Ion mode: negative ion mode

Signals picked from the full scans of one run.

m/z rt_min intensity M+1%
153.875 11.09 9.5e0 -
145.931 11.09 1.5e1 -
162.982 11.09 1.1e1 -
200.855 11.09 1.0e1 -
125.875 11.10 2.8e1 -
170.833 11.10 1.9e1 -
118.931 11.10 1.4e1 -
485.273 11.10 8.1e0 -
173.875 11.12 1.6e1 -
144.928 11.12 1.5e1 -
141.870 11.12 1.0e1 -
125.929 11.15 2.2e1 -
183.017 11.15 9.1e0 -
197.812 11.15 8.3e0 -
178.977 11.15 6.8e0 -
129.929 11.16 4.1e0 -
127.872 11.17 2.4e1 -
272.790 11.18 1.3e1 -
103.920 11.19 1.2e1 -
197.805 11.19 9.1e0 -
144.923 11.20 2.2e1 -
146.938 11.20 1.9e1 -
164.837 11.20 1.0e1 -
118.902 11.20 5.1e0 -
102.946 11.20 2.7e1 -
172.868 11.20 1.5e1 -
168.841 11.20 1.2e1 -
270.867 11.20 7.1e0 -
190.922 11.21 1.0e1 -
162.983 11.21 8.1e0 -
311.180 11.21 6.1e0 -
101.926 11.22 5.3e0 -
297.154 11.23 2.1e1 -
125.871 11.24 3.1e1 -
187.852 11.25 1.6e1 -
135.896 11.25 8.1e0 -
423.255 11.25 6.1e0 -
128.935 11.25 5.7e0 -
144.928 11.26 1.5e1 -
172.836 11.26 1.0e1 -
103.924 11.26 1.0e1 -
183.010 11.26 8.5e0 -
217.866 11.27 1.2e1 -
134.891 11.28 3.2e1 -
113.924 11.28 6.1e0 -
145.933 11.29 1.3e1 -
218.871 11.31 8.1e0 -
160.842 11.31 1.4e1 -
136.890 11.31 1.2e1 -
178.977 11.31 6.8e0 -
198.867 11.32 6.1e0 -
485.305 11.33 8.5e0 -
163.855 11.34 1.0e1 -
118.928 11.35 1.4e1 -
162.988 11.35 1.2e1 -
184.864 11.35 8.2e0 -
150.912 11.35 7.1e0 -
333.793 11.36 7.1e0 -
157.864 11.36 6.9e0 -
135.900 11.37 1.0e1 -
118.994 11.37 8.9e0 -
112.979 11.37 7.1e0 -
129.867 11.37 4.1e0 -
178.980 11.37 8.7e0 -
173.870 11.38 1.4e1 -
339.204 11.38 8.1e0 -
112.989 11.38 6.1e0 -
173.875 11.39 1.5e1 -
103.924 11.39 1.1e1 -
117.926 11.40 3.2e1 -
162.933 11.40 6.1e0 -
153.872 11.41 1.4e1 -
387.804 11.42 4.1e0 -
103.920 11.42 1.3e1 -
113.935 11.42 1.1e1 -
206.975 11.43 1.2e1 -
164.838 11.43 7.1e0 -
298.156 11.43 4.1e0 -
128.927 11.44 6.1e0 -
118.989 11.45 5.0e0 -
134.986 11.46 8.1e0 -
157.861 11.46 4.1e0 -
168.844 11.47 1.1e1 -
195.812 11.47 6.1e0 -
187.976 11.47 6.1e0 -
485.279 11.48 1.7e1 -
144.923 11.48 2.2e1 -
114.941 11.48 1.8e1 -
429.799 11.48 7.1e0 -
307.859 11.48 5.1e0 -
344.853 11.48 4.1e0 -
457.800 11.49 6.1e0 -
102.948 11.50 3.3e1 -
103.917 11.50 9.6e0 -
153.876 11.50 8.5e0 -
163.874 11.50 7.3e0 -
143.986 11.50 4.1e0 -
162.980 11.52 1.2e1 -
134.984 11.53 7.1e0 -
179.850 11.53 5.1e0 -
217.862 11.53 1.4e1 -
207.839 11.53 1.2e1 -
118.996 11.53 6.1e0 -
125.871 11.54 2.1e1 -
146.939 11.54 1.6e1 -
160.844 11.54 1.3e1 -
164.838 11.54 8.1e0 -
117.926 11.55 3.3e1 -
136.889 11.55 1.5e1 -
178.980 11.55 9.1e0 -
188.852 11.55 5.1e0 -
172.867 11.56 2.2e1 -
405.267 11.57 2.5e1 -
141.870 11.58 1.0e1 -
173.871 11.59 1.8e1 -
218.876 11.59 1.6e1 -
122.895 11.59 6.1e0 -
128.932 11.59 5.1e0 -
208.824 11.59 5.1e0 -
215.862 11.59 4.1e0 -
170.831 11.60 1.1e1 -
157.865 11.60 5.9e0 -
187.854 11.63 1.2e1 -
162.984 11.63 1.0e1 -
621.433 11.63 6.8e0 -
114.938 11.64 1.9e1 -
101.937 11.64 1.6e1 -
339.199 11.64 9.1e0 -
119.910 11.64 8.2e0 -
118.929 11.64 1.4e1 -
135.906 11.65 9.1e0 -
127.934 11.65 5.1e0 -
144.923 11.66 1.9e1 -
190.933 11.66 1.0e1 -
183.017 11.67 1.0e1 -
125.877 11.68 3.3e1 -
137.007 11.68 3.0e1 -
405.269 11.68 2.1e1 -
195.812 11.68 8.1e0 -
279.165 11.69 7.1e0 -
134.893 11.71 3.0e1 -
127.872 11.71 2.0e1 -
189.861 11.71 7.1e0 -
163.862 11.72 8.4e0 -
197.807 11.74 8.1e0 -
187.843 11.75 9.1e0 -
272.785 11.75 1.3e1 -
141.872 11.75 6.2e0 -
119.909 11.75 4.3e0 -
141.932 11.75 3.0e0 -
112.986 11.76 9.1e0 -
190.932 11.76 8.1e0 -
200.859 11.77 1.2e1 -
162.982 11.77 9.1e0 -
135.900 11.77 7.8e0 -
122.895 11.77 5.1e0 -
206.975 11.78 9.1e0 -
113.925 11.78 9.1e0 -
134.991 11.78 6.1e0 -
206.822 11.81 7.1e0 -
153.872 11.82 6.7e0 -
187.847 11.83 1.1e1 -
476.189 11.83 1.0e1 -
169.886 11.83 5.6e0 -
206.827 11.84 7.1e0 -
103.919 11.85 1.1e1 -
146.932 11.86 1.4e1 -
227.785 11.86 4.1e0 -
147.898 11.86 3.0e0 -
146.938 11.86 1.1e1 -
170.831 11.87 1.1e1 -
161.859 11.87 6.1e0 -
125.929 11.88 2.5e1 -
199.859 11.89 1.9e1 -
152.910 11.90 4.1e0 -
183.018 11.91 1.0e1 -
112.990 11.91 8.1e0 -
134.896 11.91 3.1e1 -
162.984 11.91 1.3e1 -
199.854 11.92 2.7e1 -
118.992 11.92 7.1e0 -
136.895 11.93 1.5e1 -
137.902 11.93 3.0e0 -
200.865 11.94 1.2e1 -
146.940 11.95 1.8e1 -
143.874 11.95 4.1e0 -
485.283 11.97 1.5e1 -
262.859 11.97 8.1e0 -
137.009 11.99 3.3e1 -
114.935 12.00 1.7e1 -
153.874 12.00 5.1e0 -
112.985 12.01 8.1e0 -
135.896 12.01 8.1e0 -
114.940 12.02 1.9e1 -
161.854 12.02 9.5e0 -
113.926 12.02 7.1e0 -
628.670 12.02 5.1e0 -
270.874 12.02 9.1e0 -
157.869 12.02 8.1e0 -
127.930 12.02 4.1e0 -
